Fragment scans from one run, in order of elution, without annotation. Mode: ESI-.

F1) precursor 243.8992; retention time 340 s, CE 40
| Peak | mz | Height |
| ---: | ---: | ---: |
| 1 | 61.987 | 1000 |
| 2 | 99.924 | 133 |
| 3 | 100.925 | 71 |
| 4 | 115.919 | 194 |
| 5 | 158.892 | 53 |
| 6 | 159.893 | 733 |
| 7 | 197.906 | 207 |
| 8 | 200.851 | 196 |
| 9 | 243.900 | 163 |

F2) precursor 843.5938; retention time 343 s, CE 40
| Peak | mz | Height |
| ---: | ---: | ---: |
| 1 | 61.987 | 74 |
| 2 | 115.919 | 1000 |
| 3 | 158.975 | 260 |

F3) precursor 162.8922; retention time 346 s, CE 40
| Peak | mz | Height |
| ---: | ---: | ---: |
| 1 | 68.994 | 9 |
| 2 | 91.017 | 7 |
| 3 | 92.994 | 79 |
| 4 | 94.993 | 6 |
| 5 | 116.919 | 7 |
| 6 | 116.927 | 5 |
| 7 | 118.992 | 21 |
| 8 | 119.049 | 6 |
| 9 | 142.992 | 51 |
| 10 | 145.890 | 58 |
| 11 | 162.893 | 1000 |

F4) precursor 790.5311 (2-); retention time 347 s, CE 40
| Peak | mz | Height |
| ---: | ---: | ---: |
| 1 | 168.042 | 67 |
| 2 | 224.069 | 46 |
| 3 | 229.196 | 45 |
| 4 | 241.217 | 38 |
| 5 | 255.233 | 761 |
| 6 | 279.233 | 275 |
| 7 | 280.236 | 252 |
| 8 | 281.239 | 83 |
| 9 | 283.243 | 201 |
| 10 | 327.233 | 699 |
| 11 | 329.249 | 150 |
| 12 | 330.253 | 248 |
| 13 | 331.256 | 111 |
| 14 | 480.310 | 108 |
| 15 | 730.532 | 245 |
| 16 | 790.538 | 1000 |

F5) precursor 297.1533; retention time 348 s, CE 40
| Peak | mz | Height |
| ---: | ---: | ---: |
| 1 | 62.962 | 52 |
| 2 | 68.994 | 21 |
| 3 | 183.011 | 492 |
| 4 | 184.019 | 28 |
| 5 | 197.027 | 41 |
| 6 | 209.002 | 20 |
| 7 | 216.009 | 28 |
| 8 | 228.990 | 33 |
| 9 | 236.997 | 22 |
| 10 | 256.984 | 34 |
| 11 | 297.153 | 1000 |

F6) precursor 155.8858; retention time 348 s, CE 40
| Peak | mz | Height |
| ---: | ---: | ---: |
| 1 | 58.028 | 31 |
| 2 | 84.044 | 26 |
| 3 | 123.032 | 12 |
| 4 | 139.891 | 95 |
| 5 | 155.886 | 1000 |

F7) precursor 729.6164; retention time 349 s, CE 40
| Peak | mz | Height |
| ---: | ---: | ---: |
| 1 | 60.059 | 500 |
| 2 | 138.942 | 428 |
| 3 | 255.231 | 639 |
| 4 | 279.233 | 1000 |
| 5 | 683.605 | 974 |

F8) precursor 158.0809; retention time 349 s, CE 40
| Peak | mz | Height |
| ---: | ---: | ---: |
| 1 | 58.028 | 204 |
| 2 | 98.060 | 42 |
| 3 | 114.091 | 53 |
| 4 | 115.919 | 1000 |
| 5 | 116.070 | 210 |
| 6 | 140.071 | 51 |
| 7 | 141.889 | 58 |
| 8 | 158.081 | 87 |

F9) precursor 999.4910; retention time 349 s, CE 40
| Peak | mz | Height |
| ---: | ---: | ---: |
| 1 | 90.922 | 306 |
| 2 | 90.932 | 954 |
| 3 | 91.930 | 917 |
| 4 | 93.946 | 279 |
| 5 | 107.925 | 196 |
| 6 | 146.922 | 188 |
| 7 | 149.936 | 1000 |
| 8 | 192.929 | 130 |
| 9 | 193.911 | 134 |
| 10 | 193.925 | 577 |
| 11 | 452.230 | 106 |
| 12 | 633.099 | 135 |
| 13 | 633.207 | 124 |

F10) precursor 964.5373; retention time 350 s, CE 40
| Peak | mz | Height |
| ---: | ---: | ---: |
| 1 | 115.919 | 1000 |
| 2 | 158.975 | 265 |

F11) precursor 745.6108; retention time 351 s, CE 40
| Peak | mz | Height |
| ---: | ---: | ---: |
| 1 | 78.957 | 886 |
| 2 | 82.952 | 196 |
| 3 | 221.135 | 189 |
| 4 | 255.234 | 607 |
| 5 | 279.233 | 1000 |
| 6 | 327.235 | 365 |
| 7 | 328.237 | 282 |
| 8 | 358.426 | 193 |
| 9 | 373.275 | 212 |
| 10 | 699.597 | 294 |

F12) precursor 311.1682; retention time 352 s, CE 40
| Peak | mz | Height |
| ---: | ---: | ---: |
| 1 | 183.011 | 526 |
| 2 | 197.027 | 36 |
| 3 | 202.992 | 24 |
| 4 | 311.169 | 1000 |

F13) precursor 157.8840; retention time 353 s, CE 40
| Peak | mz | Height |
| ---: | ---: | ---: |
| 1 | 57.931 | 8 |
| 2 | 58.028 | 120 |
| 3 | 68.049 | 7 |
| 4 | 94.017 | 7 |
| 5 | 98.060 | 27 |
| 6 | 112.075 | 18 |
| 7 | 113.925 | 17 |
| 8 | 114.091 | 43 |
| 9 | 115.919 | 13 |
| 10 | 116.070 | 154 |
| 11 | 125.928 | 9 |
| 12 | 140.071 | 38 |
| 13 | 141.889 | 91 |
| 14 | 148.954 | 8 |
| 15 | 157.884 | 1000 |

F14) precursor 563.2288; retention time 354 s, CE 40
| Peak | mz | Height |
| ---: | ---: | ---: |
| 1 | 161.882 | 132 |
| 2 | 161.895 | 56 |
| 3 | 162.893 | 1000 |
| 4 | 178.887 | 57 |
| 5 | 531.239 | 507 |

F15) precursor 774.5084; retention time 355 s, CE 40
| Peak | mz | Height |
| ---: | ---: | ---: |
| 1 | 69.957 | 150 |
| 2 | 71.994 | 160 |
| 3 | 78.958 | 533 |
| 4 | 95.856 | 165 |
| 5 | 267.233 | 594 |
| 6 | 280.235 | 198 |
| 7 | 283.242 | 337 |
| 8 | 327.233 | 1000 |
| 9 | 329.241 | 260 |
| 10 | 330.242 | 250 |
| 11 | 534.750 | 202 |
| 12 | 603.917 | 209 |
| 13 | 697.238 | 173 |
| 14 | 736.042 | 188 |
| 15 | 774.518 | 557 |

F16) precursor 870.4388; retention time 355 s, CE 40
| Peak | mz | Height |
| ---: | ---: | ---: |
| 1 | 61.987 | 91 |
| 2 | 78.958 | 1000 |
| 3 | 99.924 | 302 |
| 4 | 114.948 | 115 |
| 5 | 115.919 | 151 |
| 6 | 116.927 | 58 |
| 7 | 141.958 | 88 |
| 8 | 178.884 | 64 |
| 9 | 179.891 | 336 |
| 10 | 180.899 | 98 |
| 11 | 196.894 | 471 |
| 12 | 399.233 | 123 |
| 13 | 526.204 | 292 |
| 14 | 542.201 | 75 |
| 15 | 810.398 | 157 |
| 16 | 852.432 | 164 |
| 17 | 870.438 | 215 |

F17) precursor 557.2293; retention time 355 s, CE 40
| Peak | mz | Height |
| ---: | ---: | ---: |
| 1 | 155.886 | 158 |
| 2 | 156.894 | 1000 |
| 3 | 172.888 | 57 |
| 4 | 525.239 | 446 |

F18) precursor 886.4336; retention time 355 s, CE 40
| Peak | mz | Height |
| ---: | ---: | ---: |
| 1 | 78.957 | 929 |
| 2 | 99.924 | 158 |
| 3 | 115.919 | 138 |
| 4 | 116.927 | 358 |
| 5 | 177.912 | 81 |
| 6 | 178.883 | 76 |
| 7 | 179.891 | 482 |
| 8 | 180.899 | 208 |
| 9 | 181.907 | 51 |
| 10 | 196.894 | 512 |
| 11 | 219.923 | 88 |
| 12 | 262.966 | 59 |
| 13 | 399.230 | 70 |
| 14 | 526.203 | 1000 |
| 15 | 544.218 | 87 |
| 16 | 854.448 | 55 |

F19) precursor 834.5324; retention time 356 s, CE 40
| Peak | mz | Height |
| ---: | ---: | ---: |
| 1 | 59.012 | 105 |
| 2 | 70.015 | 169 |
| 3 | 78.958 | 581 |
| 4 | 119.085 | 97 |
| 5 | 152.868 | 113 |
| 6 | 269.250 | 550 |
| 7 | 283.240 | 203 |
| 8 | 283.269 | 138 |
| 9 | 303.234 | 326 |
| 10 | 327.234 | 1000 |
| 11 | 592.078 | 111 |
| 12 | 642.183 | 125 |
| 13 | 738.510 | 119 |
| 14 | 834.534 | 564 |

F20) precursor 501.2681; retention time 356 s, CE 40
| Peak | mz | Height |
| ---: | ---: | ---: |
| 1 | 99.924 | 1000 |
| 2 | 115.919 | 176 |
| 3 | 116.927 | 591 |
| 4 | 132.923 | 101 |

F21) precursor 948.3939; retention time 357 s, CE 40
| Peak | mz | Height |
| ---: | ---: | ---: |
| 1 | 78.958 | 662 |
| 2 | 122.000 | 48 |
| 3 | 145.889 | 71 |
| 4 | 146.897 | 72 |
| 5 | 162.892 | 309 |
| 6 | 171.893 | 44 |
| 7 | 187.925 | 49 |
| 8 | 202.926 | 41 |
| 9 | 225.858 | 104 |
| 10 | 240.859 | 41 |
| 11 | 241.861 | 92 |
| 12 | 242.860 | 438 |
| 13 | 257.847 | 68 |
| 14 | 267.890 | 43 |
| 15 | 473.118 | 45 |
| 16 | 588.166 | 218 |
| 17 | 916.407 | 1000 |

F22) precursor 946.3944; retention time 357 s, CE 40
| Peak | mz | Height |
| ---: | ---: | ---: |
| 1 | 78.957 | 572 |
| 2 | 144.897 | 78 |
| 3 | 159.893 | 135 |
| 4 | 160.892 | 218 |
| 5 | 169.891 | 49 |
| 6 | 175.879 | 43 |
| 7 | 223.857 | 60 |
| 8 | 239.861 | 143 |
| 9 | 240.860 | 312 |
| 10 | 255.848 | 47 |
| 11 | 543.117 | 74 |
| 12 | 586.164 | 147 |
| 13 | 816.288 | 41 |
| 14 | 914.406 | 1000 |

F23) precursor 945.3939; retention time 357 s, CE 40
| Peak | mz | Height |
| ---: | ---: | ---: |
| 1 | 78.958 | 709 |
| 2 | 117.888 | 53 |
| 3 | 122.008 | 49 |
| 4 | 143.898 | 111 |
| 5 | 158.894 | 72 |
| 6 | 159.893 | 374 |
| 7 | 184.924 | 65 |
| 8 | 222.858 | 146 |
| 9 | 238.859 | 145 |
| 10 | 239.861 | 747 |
| 11 | 240.837 | 64 |
| 12 | 252.760 | 63 |
| 13 | 254.848 | 79 |
| 14 | 264.894 | 61 |
| 15 | 356.439 | 53 |
| 16 | 406.133 | 70 |
| 17 | 584.164 | 65 |
| 18 | 585.165 | 198 |
| 19 | 913.406 | 1000 |

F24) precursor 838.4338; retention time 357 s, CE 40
| Peak | mz | Height |
| ---: | ---: | ---: |
| 1 | 78.957 | 1000 |
| 2 | 99.924 | 220 |
| 3 | 99.958 | 151 |
| 4 | 115.920 | 240 |
| 5 | 159.913 | 149 |
| 6 | 179.892 | 375 |
| 7 | 196.894 | 553 |
| 8 | 279.233 | 892 |
| 9 | 332.230 | 141 |
| 10 | 353.063 | 160 |
| 11 | 540.311 | 151 |
| 12 | 547.760 | 156 |
| 13 | 695.930 | 156 |
| 14 | 778.386 | 500 |
| 15 | 817.546 | 178 |
| 16 | 838.432 | 731 |

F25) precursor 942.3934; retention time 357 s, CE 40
| Peak | mz | Height |
| ---: | ---: | ---: |
| 1 | 78.958 | 596 |
| 2 | 121.938 | 60 |
| 3 | 139.891 | 94 |
| 4 | 140.899 | 89 |
| 5 | 149.025 | 75 |
| 6 | 156.894 | 246 |
| 7 | 165.894 | 109 |
| 8 | 171.882 | 81 |
| 9 | 181.926 | 124 |
| 10 | 219.859 | 63 |
| 11 | 236.861 | 505 |
| 12 | 251.849 | 111 |
| 13 | 292.298 | 60 |
| 14 | 554.807 | 72 |
| 15 | 582.165 | 244 |
| 16 | 677.680 | 73 |
| 17 | 704.749 | 67 |
| 18 | 899.721 | 72 |
| 19 | 910.403 | 1000 |

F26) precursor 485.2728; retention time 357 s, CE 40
| Peak | mz | Height |
| ---: | ---: | ---: |
| 1 | 99.924 | 85 |
| 2 | 115.919 | 1000 |
| 3 | 116.927 | 981 |
| 4 | 485.274 | 154 |

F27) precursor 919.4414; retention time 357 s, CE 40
| Peak | mz | Height |
| ---: | ---: | ---: |
| 1 | 68.994 | 95 |
| 2 | 78.958 | 1000 |
| 3 | 112.984 | 239 |
| 4 | 136.153 | 73 |
| 5 | 139.907 | 131 |
| 6 | 174.062 | 70 |
| 7 | 178.919 | 73 |
| 8 | 236.828 | 76 |
| 9 | 252.956 | 147 |
| 10 | 447.032 | 75 |
| 11 | 460.282 | 94 |
| 12 | 461.283 | 130 |
| 13 | 495.148 | 86 |
| 14 | 519.215 | 138 |
| 15 | 563.208 | 404 |
| 16 | 827.435 | 155 |

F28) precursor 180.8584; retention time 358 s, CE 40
| Peak | mz | Height |
| ---: | ---: | ---: |
| 1 | 68.994 | 62 |
| 2 | 69.071 | 58 |
| 3 | 79.956 | 62 |
| 4 | 92.992 | 138 |
| 5 | 94.992 | 45 |
| 6 | 99.051 | 18 |
| 7 | 108.989 | 23 |
| 8 | 132.990 | 46 |
| 9 | 136.982 | 170 |
| 10 | 137.070 | 24 |
| 11 | 138.042 | 21 |
| 12 | 140.995 | 41 |
| 13 | 160.985 | 21 |
| 14 | 161.001 | 42 |
| 15 | 163.887 | 282 |
| 16 | 164.896 | 113 |
| 17 | 180.858 | 1000 |

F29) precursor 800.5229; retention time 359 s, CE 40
| Peak | mz | Height |
| ---: | ---: | ---: |
| 1 | 69.968 | 823 |
| 2 | 78.957 | 737 |
| 3 | 254.937 | 556 |
| 4 | 267.865 | 665 |
| 5 | 283.112 | 609 |
| 6 | 293.250 | 1000 |
| 7 | 313.047 | 565 |
| 8 | 327.235 | 846 |
| 9 | 376.315 | 708 |
| 10 | 513.147 | 584 |

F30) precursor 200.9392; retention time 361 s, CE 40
| Peak | mz | Height |
| ---: | ---: | ---: |
| 1 | 99.924 | 82 |
| 2 | 158.892 | 1000 |
| 3 | 180.991 | 83 |
| 4 | 200.940 | 110 |

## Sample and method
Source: Mus musculus
MS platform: Thermo Q Exactive Plus Orbitrap
Preparation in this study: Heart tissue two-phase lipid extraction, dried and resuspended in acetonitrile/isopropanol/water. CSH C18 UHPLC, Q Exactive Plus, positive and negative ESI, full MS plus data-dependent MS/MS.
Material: heart
Method: negative ion mode, reversed phase C18
Treatment: sham surgery (control)
Genotype: Fgf21 floxed control (wild type)
Time: 8 weeks post-surgery
Project: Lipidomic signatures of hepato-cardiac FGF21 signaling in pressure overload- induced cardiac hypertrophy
